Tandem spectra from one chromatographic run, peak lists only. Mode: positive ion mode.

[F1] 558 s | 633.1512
164.981	5
184.887	4
202.924	6
208.049	6
224.068	5
226.946	6
284.815	7
298.078	5
299.089	4
299.321	5
301.048	5
339.926	4
355.341	5
372.108	9
373.102	4
440.959	5
447.093	6
463.804	4
478.662	4
491.126	4
493.059	5
531.597	5
549.756	6
564.787	4
580.265	5
631.048	4
631.474	4
633.151	100

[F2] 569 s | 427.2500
80.948	27
135.004	12
139.076	10
155.063	10
160.984	14
164.978	11
174.010	20
178.998	25
180.980	36
194.991	10
196.973	10
197.010	22
198.994	9
210.996	33
211.992	14
214.010	14
216.996	13
224.854	10
227.125	9
229.001	9
282.839	9
284.815	9
313.812	9
323.779	12
340.727	9
370.800	9
425.347	10
427.248	100

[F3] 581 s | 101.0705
98.006	19
101.071	100

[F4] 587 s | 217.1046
80.935	7
80.952	12
134.933	5
174.954	11
175.097	6
176.951	8
194.969	7
217.105	100

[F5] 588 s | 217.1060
80.945	6
133.934	13
148.088	7
153.936	17
176.027	6
192.962	5
217.103	100

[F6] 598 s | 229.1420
160.975	5
163.945	10
163.965	9
165.966	7
186.986	10
202.897	15
212.006	8
229.142	100

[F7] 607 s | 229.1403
163.961	13
183.979	13
186.982	7
229.140	100

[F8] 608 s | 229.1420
129.100	17
129.969	14
142.991	13
145.991	13
187.099	9
199.060	15
229.142	100

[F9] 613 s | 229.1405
80.953	8
91.978	6
142.011	6
145.951	7
148.087	8
163.967	7
181.964	8
186.993	5
189.112	9
190.899	7
229.142	100

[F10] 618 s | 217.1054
80.946	22
90.976	15
133.926	11
138.905	11
177.112	4
184.178	13
194.962	7
217.104	100

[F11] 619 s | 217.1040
80.944	14
90.976	14
133.931	27
134.072	7
175.107	7
217.103	100

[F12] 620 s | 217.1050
80.947	3
133.931	12
144.960	3
145.072	4
146.180	3
153.898	6
153.938	5
171.948	6
174.956	12
187.977	5
210.922	5
217.107	100

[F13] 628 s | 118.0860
115.964	6
118.086	100

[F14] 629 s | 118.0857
116.972	31
116.995	8
117.959	7
117.984	11
118.086	100

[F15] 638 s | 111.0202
79.019	10
87.003	8
88.005	53
97.009	100
98.008	9
100.011	54
106.014	51
109.007	10
111.017	12

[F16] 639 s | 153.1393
125.083	12
153.138	100

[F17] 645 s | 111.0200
76.948	6
78.998	8
88.004	40
91.006	8
97.010	100
98.008	12
100.013	55
106.015	28
107.013	13
109.001	4
109.015	4

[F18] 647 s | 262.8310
80.944	6
82.942	6
128.955	4
179.093	5
184.890	5
201.860	5
216.075	4
216.126	5
218.095	6
220.848	4
220.868	12
222.858	5
235.118	6
237.743	6
243.887	14
244.872	4
245.851	7
261.021	7
261.130	100
261.190	4

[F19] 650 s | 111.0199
78.000	5
78.999	10
88.004	42
89.001	4
97.010	100
98.007	12
106.014	24
109.017	46
111.019	15

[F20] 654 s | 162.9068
80.950	12
116.977	11
117.979	16
122.067	6
162.907	100

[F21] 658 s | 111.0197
78.995	9
88.003	51
89.000	9
91.001	4
97.009	100
98.008	26
100.005	11
100.130	6
101.004	9
106.014	68
107.012	16
109.021	27

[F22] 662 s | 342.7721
80.947	100
82.933	13
82.944	14
137.090	9
165.065	9
180.892	9
185.887	10
204.987	8
210.995	8
215.064	8
223.980	8
230.141	10
232.141	12
244.077	9
244.838	10
264.932	11
272.807	11
275.930	11
283.276	17
284.698	12
284.805	20
305.833	13
318.048	8
341.120	14
341.168	10
341.196	8
341.238	10
341.268	22

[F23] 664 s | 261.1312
135.970	9
154.877	6
175.125	12
183.994	7
184.884	5
213.883	9
219.128	7
242.150	6
259.119	11
261.129	100

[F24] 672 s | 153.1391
110.916	9
115.964	10
127.955	9
134.061	5
134.108	9
153.140	100

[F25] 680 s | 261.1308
80.949	8
82.942	10
90.979	9
189.138	7
193.821	15
201.041	7
218.053	12
220.876	10
237.993	6
239.978	9
255.902	7
261.129	100

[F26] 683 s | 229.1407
119.975	6
135.003	4
145.952	5
182.900	6
184.882	3
186.979	12
187.983	7
188.118	8
189.110	6
200.972	15
211.120	14
229.140	100

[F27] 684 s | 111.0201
74.935	9
78.997	25
83.996	10
88.004	76
96.870	12
96.977	16
97.009	100
98.000	12
100.014	54
101.952	10
106.015	95
107.011	12
108.017	7
109.021	42
109.119	19
111.023	16

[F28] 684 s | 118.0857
93.959	5
118.085	100

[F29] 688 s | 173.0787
130.061	8
132.985	7
133.927	7
133.976	9
148.949	13
173.079	100

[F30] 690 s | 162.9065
116.042	10
117.980	13
119.980	6
124.085	12
132.985	10
133.078	13
134.983	11
139.988	9
147.086	10
162.906	100

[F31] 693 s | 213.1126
129.102	91
151.981	100
208.176	78

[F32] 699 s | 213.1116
118.051	7
152.144	7
153.077	9
170.163	11
171.089	16
213.114	100

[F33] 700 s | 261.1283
80.944	37
90.976	100
133.067	48
138.125	39
184.888	37
185.046	15
232.121	42
233.899	46
234.107	51
237.893	18

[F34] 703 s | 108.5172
88.004	100
100.039	100

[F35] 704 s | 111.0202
88.004	79
89.001	44
97.007	100
98.010	17
100.014	50
106.014	63
109.019	100
111.020	20

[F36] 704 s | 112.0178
83.060	8
83.998	8
88.004	33
88.977	10
89.002	8
94.041	9
97.010	63
97.093	4
98.006	31
99.989	10
100.013	52
106.015	64
107.011	10
109.019	100
110.018	10

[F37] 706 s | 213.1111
139.922	7
209.164	8
213.113	100

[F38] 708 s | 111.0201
79.996	19
88.003	100
97.010	96
100.008	33
106.014	76
107.010	19
108.918	17
109.020	45
111.020	27

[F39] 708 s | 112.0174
88.003	44
89.001	14
93.004	9
97.012	100
98.008	24
100.013	31
101.045	6
106.016	43
107.013	31
109.018	9
109.053	3
109.951	3

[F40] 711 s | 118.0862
76.042	14
118.086	100

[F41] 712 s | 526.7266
184.886	17
190.899	100
192.901	8
208.913	12
210.924	8
218.917	8
226.945	22
265.131	11
273.038	8
275.161	10
292.948	12
300.288	9
304.976	8
318.777	8
320.870	11
322.964	7
342.751	11
350.827	8
358.213	7
363.935	10
379.014	10
391.030	8
410.764	12
447.708	14
458.946	10
465.181	8
524.597	15
524.846	15

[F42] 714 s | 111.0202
83.995	27
88.004	91
97.007	100
106.015	64
109.017	60
109.046	27

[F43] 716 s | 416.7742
80.947	100
82.051	5
82.944	8
140.901	6
184.889	21
190.899	23
191.887	8
192.905	8
206.900	7
208.916	10
242.847	10
246.073	13
247.054	10
254.822	5
257.930	18
279.832	6
284.809	10
300.808	8
359.794	9
414.308	9
414.418	8
414.843	7
415.113	8
415.191	10

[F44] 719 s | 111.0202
78.999	28
83.996	21
88.005	36
93.001	17
97.009	100
98.009	18
99.014	15
105.018	23
106.017	59
109.022	20

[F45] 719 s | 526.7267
80.951	9
90.966	11
138.980	12
184.890	27
190.903	100
198.856	11
208.911	12
226.957	8
245.097	8
252.877	8
256.827	11
257.065	8
262.929	11
284.816	8
291.024	8
296.996	10
298.956	13
325.812	8
342.778	13
359.867	8
404.735	13
414.999	9
442.806	8
446.714	13
446.932	11
478.748	9
478.773	11
494.275	11

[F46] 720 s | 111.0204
88.005	100
97.010	90
100.013	43
106.011	47
109.015	21

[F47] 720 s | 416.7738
80.947	100
82.938	13
90.973	10
107.965	21
125.023	7
184.891	18
190.906	20
216.926	8
217.062	6
218.921	9
226.951	9
239.076	9
248.848	8
280.910	10
284.816	12
295.861	9
301.105	8
301.807	7
332.815	10
352.809	12
353.829	10
361.152	9
374.711	8
376.970	12
391.850	12
415.116	11
415.155	10
415.254	6

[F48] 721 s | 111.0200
81.894	14
87.007	13
88.005	62
89.003	14
97.010	100
100.014	55
106.015	94
109.020	16
111.021	16

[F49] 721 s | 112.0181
79.000	87
88.006	71
89.003	40
91.009	19
93.003	21
94.992	23
97.009	71
98.008	58
100.014	88
106.016	48
107.011	20
108.009	22
109.018	100

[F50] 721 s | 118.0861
104.938	4
118.086	100

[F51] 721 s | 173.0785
130.059	13
155.110	4
173.080	100

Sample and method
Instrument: maXis
Study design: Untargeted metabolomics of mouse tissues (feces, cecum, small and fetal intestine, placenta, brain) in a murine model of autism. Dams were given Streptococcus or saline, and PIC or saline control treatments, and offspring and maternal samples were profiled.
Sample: run type: pooled QC
Dataset: CalTech murine model autism study
